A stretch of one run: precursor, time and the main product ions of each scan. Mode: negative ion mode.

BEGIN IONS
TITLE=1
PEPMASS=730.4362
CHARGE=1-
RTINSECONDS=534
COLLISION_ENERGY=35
685.4374 100
676.0834 6
595.3871 33
594.3857 10
553.3397 44
552.3375 18
463.2897 43
462.2877 27
375.2403 7
157.0809 5
END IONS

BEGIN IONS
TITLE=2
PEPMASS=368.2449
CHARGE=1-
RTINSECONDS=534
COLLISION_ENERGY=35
324.0918 100
303.8960 29
296.0963 82
237.8728 27
224.0762 45
183.0490 46
123.0025 32
69.9220 29
63.9541 27
62.9198 30
END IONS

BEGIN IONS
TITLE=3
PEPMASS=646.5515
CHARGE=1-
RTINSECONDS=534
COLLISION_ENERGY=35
646.5539 100
408.7096 63
299.7397 65
124.9488 59
END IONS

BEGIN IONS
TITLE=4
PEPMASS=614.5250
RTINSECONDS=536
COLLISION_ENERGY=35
555.1096 90
415.0675 94
299.9654 82
254.0415 81
186.9083 100
107.8466 73
94.9211 77
END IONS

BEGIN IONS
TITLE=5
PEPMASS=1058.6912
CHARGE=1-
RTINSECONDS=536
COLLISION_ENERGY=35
944.7018 100
252.9082 45
185.7924 45
159.0901 38
152.8273 41
108.0523 28
102.0673 30
END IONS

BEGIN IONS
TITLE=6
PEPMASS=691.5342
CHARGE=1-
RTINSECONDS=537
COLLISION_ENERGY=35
646.5308 100
628.5200 81
END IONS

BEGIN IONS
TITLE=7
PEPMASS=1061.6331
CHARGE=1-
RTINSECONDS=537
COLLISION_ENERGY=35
719.8704 44
610.0714 41
561.9700 47
301.3557 41
217.1682 38
215.9322 35
142.8904 31
132.1290 33
116.1570 29
112.9847 100
END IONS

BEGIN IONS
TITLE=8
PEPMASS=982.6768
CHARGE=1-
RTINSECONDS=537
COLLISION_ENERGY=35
797.6508 100
615.7834 89
536.5518 92
474.4928 83
352.2427 76
346.3548 83
119.8358 60
END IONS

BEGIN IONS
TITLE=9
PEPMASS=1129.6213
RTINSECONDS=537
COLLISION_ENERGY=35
1055.0271 100
910.5046 68
863.6556 76
381.9801 66
224.2847 73
179.8756 57
150.8610 54
112.9848 95
END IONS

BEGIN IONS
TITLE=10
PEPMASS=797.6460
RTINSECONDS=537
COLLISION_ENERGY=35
797.6531 28
751.5005 70
695.0116 24
619.4036 100
607.0358 26
573.6029 28
503.5491 24
446.8104 21
311.0480 25
279.8412 22
END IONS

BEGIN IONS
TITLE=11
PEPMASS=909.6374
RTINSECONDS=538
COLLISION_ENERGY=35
909.6352 65
863.7613 100
416.8371 52
385.9750 56
302.7038 53
298.3041 53
197.1154 47
193.8089 49
157.0344 49
96.9594 64
END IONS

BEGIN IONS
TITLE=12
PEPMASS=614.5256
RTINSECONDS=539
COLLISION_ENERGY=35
532.6823 100
163.1114 81
125.0679 96
104.0855 85
END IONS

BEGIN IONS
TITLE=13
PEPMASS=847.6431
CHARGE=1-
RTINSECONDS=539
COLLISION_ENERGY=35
797.6500 100
168.0418 11
END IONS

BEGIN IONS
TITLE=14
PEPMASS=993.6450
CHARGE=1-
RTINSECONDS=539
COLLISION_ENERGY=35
797.6510 100
709.8926 12
405.3681 10
303.2854 13
270.1955 12
190.9484 10
180.9716 19
123.1067 9
120.9750 8
112.9848 97
END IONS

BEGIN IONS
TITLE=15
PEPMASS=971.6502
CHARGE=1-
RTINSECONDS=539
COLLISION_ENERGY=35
886.6701 100
469.8501 84
307.7737 83
301.3213 92
262.1073 88
214.0493 82
END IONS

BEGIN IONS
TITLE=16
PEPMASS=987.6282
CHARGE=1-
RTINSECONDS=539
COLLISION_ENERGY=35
941.7788 86
498.9815 15
206.9032 11
174.9551 100
146.9603 46
133.8348 10
120.1312 8
120.1262 9
118.9656 9
118.8595 9
END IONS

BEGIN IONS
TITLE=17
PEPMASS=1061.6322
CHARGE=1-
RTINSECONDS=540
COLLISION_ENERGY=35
1015.8202 29
822.1025 27
638.3302 30
573.9472 28
468.4439 28
430.7061 26
380.1423 27
286.6855 25
248.9591 36
112.9849 100
END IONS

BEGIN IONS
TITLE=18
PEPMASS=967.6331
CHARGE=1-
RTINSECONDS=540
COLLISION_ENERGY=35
921.6478 49
827.8917 23
771.6357 63
223.9274 20
180.9721 21
161.1274 20
120.0727 13
115.0603 17
112.9888 14
112.9850 100
END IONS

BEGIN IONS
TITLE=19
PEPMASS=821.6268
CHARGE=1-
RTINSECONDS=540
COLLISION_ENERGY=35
771.6347 100
700.2165 7
559.4523 5
529.9897 6
460.3567 5
447.1908 5
396.4256 6
291.7622 6
208.2005 5
168.0419 13
END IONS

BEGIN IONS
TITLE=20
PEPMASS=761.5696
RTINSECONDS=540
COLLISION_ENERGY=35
625.5020 6
529.4232 56
501.4284 100
249.1479 8
205.1581 6
END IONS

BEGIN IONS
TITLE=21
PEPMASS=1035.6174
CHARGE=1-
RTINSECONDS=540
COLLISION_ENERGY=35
646.2221 31
402.9978 28
390.4131 29
311.9465 27
248.9592 39
222.0461 32
204.8423 26
123.1135 23
112.9848 100
112.8479 20
END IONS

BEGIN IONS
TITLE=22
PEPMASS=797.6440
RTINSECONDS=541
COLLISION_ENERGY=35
751.5022 89
733.4092 40
640.5643 41
623.2233 39
619.4047 100
507.4682 35
478.6724 36
426.8087 38
369.9410 37
100.9328 47
END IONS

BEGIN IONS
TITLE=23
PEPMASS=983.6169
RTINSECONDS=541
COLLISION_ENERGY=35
797.6551 100
488.7128 75
407.2935 72
359.9046 70
347.4121 93
272.0858 69
193.9367 64
166.0470 61
132.9778 57
131.1582 58
END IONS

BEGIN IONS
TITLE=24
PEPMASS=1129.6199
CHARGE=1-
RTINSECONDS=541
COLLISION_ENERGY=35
907.5349 97
739.2510 100
244.1356 85
169.9735 81
123.8855 62
112.0568 67
109.0233 53
END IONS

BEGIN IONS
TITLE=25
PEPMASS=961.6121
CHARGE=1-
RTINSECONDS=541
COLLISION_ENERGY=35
555.6015 19
518.2038 20
514.0319 19
347.0548 25
334.1887 20
210.0493 19
174.9549 100
172.9576 16
166.8523 18
146.9603 77
END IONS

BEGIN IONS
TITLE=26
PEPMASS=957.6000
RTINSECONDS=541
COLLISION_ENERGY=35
911.6464 100
771.6368 67
727.3934 53
721.2924 51
550.4404 49
500.6067 48
452.4817 48
271.2300 48
155.9493 49
102.9562 61
END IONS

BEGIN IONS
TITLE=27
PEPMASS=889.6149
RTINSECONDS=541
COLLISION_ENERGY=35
771.6382 100
694.4293 50
196.1969 36
192.1634 38
189.9454 49
168.0420 45
149.9144 33
102.9561 98
95.0610 22
END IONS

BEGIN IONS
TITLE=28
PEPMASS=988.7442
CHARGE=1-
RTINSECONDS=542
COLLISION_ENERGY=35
988.7433 100
942.7830 17
746.5972 4
746.5209 85
225.0060 5
174.9548 4
END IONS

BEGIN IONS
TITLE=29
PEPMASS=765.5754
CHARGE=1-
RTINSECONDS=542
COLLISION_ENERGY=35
719.5701 73
703.5357 6
629.5208 100
628.5200 17
627.5178 18
527.3925 4
420.7735 4
283.2630 8
255.2317 5
125.0964 5
END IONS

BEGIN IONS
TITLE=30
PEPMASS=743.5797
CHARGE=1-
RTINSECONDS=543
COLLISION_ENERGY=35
718.4402 34
697.3817 100
489.9334 32
192.0189 34
140.0112 29
94.8954 16
85.9840 16
END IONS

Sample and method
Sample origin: Homo sapiens
Mass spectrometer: Obitrap ID-X Tribrid
Time: 834 days post-mortem
Material: tibial bone
Method: HILIC, negative ESI, metabolomics
Clinical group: deceased body donor
Decomposition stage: Skeletonised
Project: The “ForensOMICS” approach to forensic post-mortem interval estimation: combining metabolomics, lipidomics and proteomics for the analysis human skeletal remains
